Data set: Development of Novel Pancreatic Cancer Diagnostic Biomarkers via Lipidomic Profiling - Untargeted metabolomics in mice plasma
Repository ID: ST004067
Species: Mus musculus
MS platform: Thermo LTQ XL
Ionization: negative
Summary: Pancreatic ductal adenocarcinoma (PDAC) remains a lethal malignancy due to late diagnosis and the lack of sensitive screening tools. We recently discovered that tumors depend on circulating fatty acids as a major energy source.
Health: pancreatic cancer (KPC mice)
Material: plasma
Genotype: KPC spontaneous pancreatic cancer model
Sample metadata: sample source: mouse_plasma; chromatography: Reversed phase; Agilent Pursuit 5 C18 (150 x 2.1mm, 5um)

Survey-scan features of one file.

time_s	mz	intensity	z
155	205.0	3.8e4	-
156	297.2	3.8e5	1
156	103.0	1.3e5	-
156	313.2	5.6e4	-
159	105.0	4.4e4	-
161	233.2	2.0e5	-
161	238.9	3.2e4	-
161	242.9	3.1e4	-
168	406.2	1.4e5	-
168	309.2	6.6e4	-
171	239.1	4.4e4	-
173	312.2	2.7e5	-
173	369.1	8.5e4	-
173	353.2	4.0e4	-
175	311.2	1.6e6	-
175	379.2	1.2e5	-
175	313.2	6.1e4	-
179	215.0	6.0e4	-
179	175.0	1.7e5	-
183	377.2	1.5e5	-
183	242.2	1.5e5	-
183	393.2	1.2e5	-
183	198.1	1.0e5	-
186	293.2	3.6e5	-
187	391.3	9.3e6	1
187	325.2	2.7e6	1
187	214.2	3.9e5	-
187	449.3	3.9e5	-
187	240.2	3.4e5	-
187	451.2	1.2e5	-
187	427.3	8.5e5	1
187	459.3	3.5e5	-
189	297.2	8.0e4	-
192	295.2	1.1e5	-
192	103.0	9.8e4	-
192	164.9	5.8e4	-
194	250.1	3.9e5	1
196	397.2	8.3e4	-
196	337.2	7.0e4	-
196	181.0	4.2e4	-
197	407.2	1.8e5	-
200	339.2	2.8e6	1
201	277.2	1.7e5	-
201	391.2	1.2e5	-
201	256.2	1.1e5	-
201	313.1	9.2e4	-
201	323.2	6.5e4	-
201	212.2	6.6e4	-
203	417.2	1.8e5	-
203	297.2	8.9e4	-
206	321.2	1.1e6	1
206	635.3	5.8e4	-
207	611.3	1.5e5	-
207	169.0	1.2e5	-
207	489.3	8.1e4	-
207	249.0	6.1e4	-
208	164.9	4.2e4	-
208	113.0	2.7e5	-
208	485.3	1.7e5	1
211	250.1	4.5e4	-
212	181.0	5.4e4	-
212	512.3	7.7e4	-
213	473.3	5.0e5	1
214	489.3	6.7e4	-
216	587.3	1.1e5	-
216	589.5	5.1e4	-
216	562.3	6.1e4	-
217	257.2	6.9e4	-
217	405.2	7.0e4	-
217	270.2	6.2e4	-
221	538.3	1.4e5	-
221	378.2	7.1e4	-
222	613.3	6.8e4	-
224	327.2	9.3e4	-
224	250.1	8.6e4	-
225	500.3	3.5e5	1
225	303.2	1.7e5	-
225	566.3	1.0e5	-
225	476.3	6.4e5	1
225	279.2	3.5e5	-
225	215.0	1.1e5	-
226	249.1	1.2e5	-
226	270.2	1.0e5	-
226	405.2	8.9e4	-
228	612.3	3.7e5	1
229	588.3	8.6e5	1
229	524.3	2.9e5	-
231	500.3	4.5e5	1
232	564.3	3.0e6	1
232	284.2	4.8e5	-
232	504.3	2.4e5	-
232	115.3	8.7e4	-
232	476.3	8.9e5	1
232	419.2	5.0e5	1
232	240.2	2.7e5	-
232	554.3	1.5e5	-
233	615.3	1.9e5	-
235	590.3	1.4e5	-
237	333.2	1.7e5	-
237	542.3	6.1e4	-
238	608.3	6.4e4	-
238	257.2	6.6e4	-
239	113.0	1.8e5	-
239	363.2	8.5e4	-
241	590.3	1.5e5	-
241	566.3	3.2e5	1
243	335.2	5.6e5	1
244	540.3	4.4e6	1
244	478.3	1.4e5	-
244	480.3	3.8e5	1
245	377.3	4.4e5	1
245	255.2	3.1e5	-
246	452.3	1.8e6	1
246	530.3	1.8e5	-
246	417.2	1.6e5	-
246	433.3	2.0e5	-
247	299.3	2.7e5	-
247	285.2	1.9e5	-
248	297.2	8.1e4	-
250	566.3	1.3e6	1
250	173.0	1.6e5	-
250	506.3	9.0e4	-
250	556.3	8.0e4	-
250	478.3	5.3e5	1
250	281.2	1.0e5	-
251	115.3	7.4e4	-
252	465.3	4.2e6	1
253	271.2	4.0e5	-
253	377.3	2.2e5	-
254	298.2	5.8e5	-
254	433.3	5.3e5	1
255	493.4	1.8e5	-
255	533.3	1.4e5	-
256	479.3	1.6e5	-
257	349.2	1.4e5	-
258	173.0	1.0e5	-
259	447.3	1.8e6	1
259	312.3	1.6e6	1
259	268.2	8.1e5	1
259	554.3	1.9e5	-
262	526.3	9.1e4	-
262	249.0	8.0e4	-
262	493.3	7.9e4	-
264	395.2	9.2e4	-
264	327.2	1.1e6	1
264	745.6	2.2e5	-
264	735.6	1.1e5	-
265	191.0	2.6e5	-
266	669.6	3.2e5	1
266	659.5	2.2e5	-
266	480.3	1.1e5	-
266	169.0	8.8e4	-
268	303.2	3.9e5	-
268	113.0	3.3e5	-
269	363.2	1.1e6	-
269	349.3	8.0e5	-
269	351.3	2.6e5	-
270	313.3	3.1e5	-
270	347.3	5.4e5	-
270	327.3	3.5e5	-
270	341.3	3.1e5	-
271	363.2	4.3e6	1
271	299.3	4.8e5	-
271	279.2	5.7e5	-
271	389.2	2.4e5	-
272	461.3	4.6e5	-
272	326.3	4.0e5	-
272	405.3	2.3e5	-
272	282.2	2.1e5	-
273	480.3	1.5e6	1
273	568.4	1.4e6	1
273	374.2	3.4e5	-
273	283.3	2.0e5	-
275	389.3	3.1e5	-
275	558.3	8.8e4	-
275	173.0	1.9e5	-
277	169.0	7.7e4	-
280	329.2	1.5e5	-
281	461.3	2.2e6	1
281	326.3	2.1e6	1
282	299.3	2.7e5	-
284	113.0	3.7e5	-
284	363.3	2.2e5	-
285	377.3	5.0e5	-
285	255.2	3.4e5	-
286	475.3	1.4e7	1
286	340.3	1.2e7	1
286	296.3	5.7e6	1
286	339.2	3.0e5	-
286	431.3	2.9e5	-
286	115.3	2.7e5	-
288	857.5	7.5e5	1
289	355.3	3.2e5	-
289	374.2	2.3e5	-
289	93.4	1.6e5	-
290	465.3	5.1e5	-
290	833.5	2.4e5	-
290	883.5	1.8e5	-
290	404.3	1.7e5	-
291	281.2	3.0e5	-
291	365.2	2.6e5	-
291	391.2	1.6e5	-
292	355.3	3.9e5	-
292	327.3	3.5e5	-
292	383.4	2.6e5	-
292	313.3	1.8e5	-
292	341.3	4.9e5	-
293	191.0	7.8e5	-
293	369.3	3.8e5	-
293	353.3	1.2e5	-
293	115.3	1.4e5	-
299	375.3	7.1e5	1
299	411.3	3.1e5	-
300	391.3	1.5e7	1
300	427.3	4.3e5	-
300	377.3	2.2e6	1
300	489.3	9.5e5	1
300	354.3	7.2e5	-
300	379.3	7.0e5	-
300	310.3	3.1e5	-
301	115.3	2.3e5	-
301	402.3	2.5e5	-
303	421.3	5.1e5	-
303	417.3	7.0e5	1
306	465.3	6.1e5	1
306	849.5	2.0e5	-
307	145.9	2.5e5	-
307	77.2	2.0e5	-
307	885.5	1.9e6	1
307	311.2	1.5e5	-
308	115.3	2.5e5	-
308	115.3	2.1e5	-
308	77.2	1.8e5	-
309	77.2	2.7e5	-
309	106.1	1.7e5	-
309	373.6	1.4e5	-
310	861.5	1.8e5	-
311	489.3	2.6e6	1
311	354.3	2.0e6	1
312	115.3	3.6e5	-
312	145.9	3.1e5	-
316	503.3	1.1e7	1
316	324.3	3.8e6	1
316	106.1	1.2e5	-
316	368.3	9.1e6	1
316	459.3	1.8e5	-
318	77.2	1.7e5	-
320	402.3	5.1e5	-
320	367.2	8.4e5	-
320	393.2	3.2e5	-
320	115.3	2.8e5	-
320	283.3	2.0e5	-
321	431.3	3.4e5	-
321	353.3	4.4e5	-
321	383.3	3.8e5	-
321	369.3	3.7e5	-
321	355.3	3.6e5	-
321	397.4	3.4e5	-
321	393.3	2.8e5	-
321	411.4	2.5e5	-
321	321.3	1.8e5	-
322	173.0	1.4e5	-
325	901.5	3.1e5	1
325	473.3	1.6e5	-
326	338.3	1.5e5	-
326	425.4	1.4e5	-
328	877.5	3.5e5	1
328	403.3	3.2e5	-
328	115.3	2.7e5	-
328	145.9	2.3e5	-
328	93.4	2.0e5	-
328	77.2	1.9e5	-
329	368.3	5.5e5	-
329	115.3	1.7e5	-
329	503.3	8.0e5	1
329	459.3	2.0e5	-
330	419.3	1.6e7	1
330	455.3	6.1e5	1
330	439.3	6.1e5	-
330	457.3	2.5e5	-
330	324.3	2.5e5	-
330	403.3	1.2e6	1
332	370.3	9.4e4	-
332	352.3	2.2e5	-
332	487.3	1.9e5	-
334	405.3	1.4e5	-
334	386.3	1.4e5	-
336	449.3	9.7e5	1
337	411.4	1.3e5	-
337	465.3	9.5e4	-
337	473.3	1.5e5	-
338	445.3	4.7e6	1
338	481.3	2.2e5	-
338	338.3	1.8e5	-
338	483.3	7.6e4	-
339	369.3	1.3e5	-
340	383.4	1.5e5	-
340	425.4	9.3e4	-
341	885.5	1.2e5	1
342	433.3	2.0e5	-
342	686.5	9.4e4	-
342	402.3	8.8e4	-
345	257.2	6.2e4	-
345	397.4	1.3e5	-
345	439.4	7.6e4	-
345	243.2	6.0e4	-
346	299.3	7.5e4	-
346	285.2	6.7e4	-
347	352.3	9.0e5	1
347	487.3	5.8e5	1
347	355.3	7.9e4	-
347	313.3	6.9e4	-
347	271.2	6.4e4	-
347	327.3	6.0e4	-
347	341.3	5.9e4	-
348	338.3	4.0e5	1
348	473.3	2.2e5	-
349	396.3	9.9e4	-
350	531.4	1.0e5	-
351	459.3	7.1e4	-
351	250.1	6.1e4	-
354	453.4	3.4e4	-
356	398.3	7.3e4	-
356	113.0	2.3e5	-
357	719.6	2.4e5	1
357	729.6	2.4e5	1
357	778.6	8.2e4	-
357	139.0	6.0e4	-
358	699.6	9.5e4	-
358	249.0	7.0e4	-
358	709.6	6.0e4	-
360	327.3	4.2e4	-
362	501.3	1.5e5	-
362	181.0	4.7e4	-
363	366.3	2.1e5	-
363	243.2	4.8e4	-
363	414.3	1.4e5	-
364	370.3	5.5e4	-
364	653.6	2.3e5	1
365	643.6	2.0e5	1
367	439.4	3.5e4	-
370	380.4	4.8e5	1
370	398.3	1.6e5	-
370	447.3	7.9e4	-
370	515.4	2.9e5	1
370	414.3	1.9e5	1
370	549.3	1.2e5	-
370	745.5	1.0e5	-
370	533.3	8.4e4	-
371	370.3	6.2e4	-
376	366.3	2.5e5	1
376	501.3	2.1e5	1
376	467.3	6.4e4	-
376	157.0	3.9e4	-
376	201.1	3.5e4	-
377	327.3	3.8e4	-
378	173.1	6.0e4	-
378	473.4	4.8e4	-
380	760.6	5.5e4	-
380	341.3	2.9e4	-
383	733.5	4.1e4	-
386	380.4	9.1e5	1
387	515.4	5.5e5	1
388	77.2	4.0e4	-
389	115.3	5.6e4	-
389	93.4	3.5e4	-
389	698.6	3.1e4	-
389	744.6	2.8e5	1
389	600.5	4.9e4	-
389	77.2	4.0e4	-
390	800.5	5.5e4	-
391	115.3	5.4e4	-
391	271.2	2.9e4	-
393	173.0	2.6e5	-
393	850.6	3.9e4	-
393	239.1	2.5e4	-
393	299.3	2.8e4	-
393	201.0	2.5e4	-
393	257.2	2.5e4	-
397	171.0	2.2e4	-
398	826.6	7.5e4	1
400	423.3	1.9e4	-
401	160.9	3.7e4	-
401	487.4	2.4e4	-
402	193.0	3.6e4	-
403	411.4	2.3e4	-
403	313.3	2.1e4	-
404	115.3	4.8e4	-
404	669.6	2.6e4	-
404	77.2	2.3e4	-
405	747.6	1.9e5	1
405	93.4	2.8e4	-
407	171.0	2.1e4	-
409	850.6	4.9e4	1
409	138.0	1.9e4	-
410	513.3	3.7e4	-
410	138.0	2.4e4	-
410	425.4	1.7e4	-
411	539.3	2.0e4	-
413	187.0	1.2e5	-
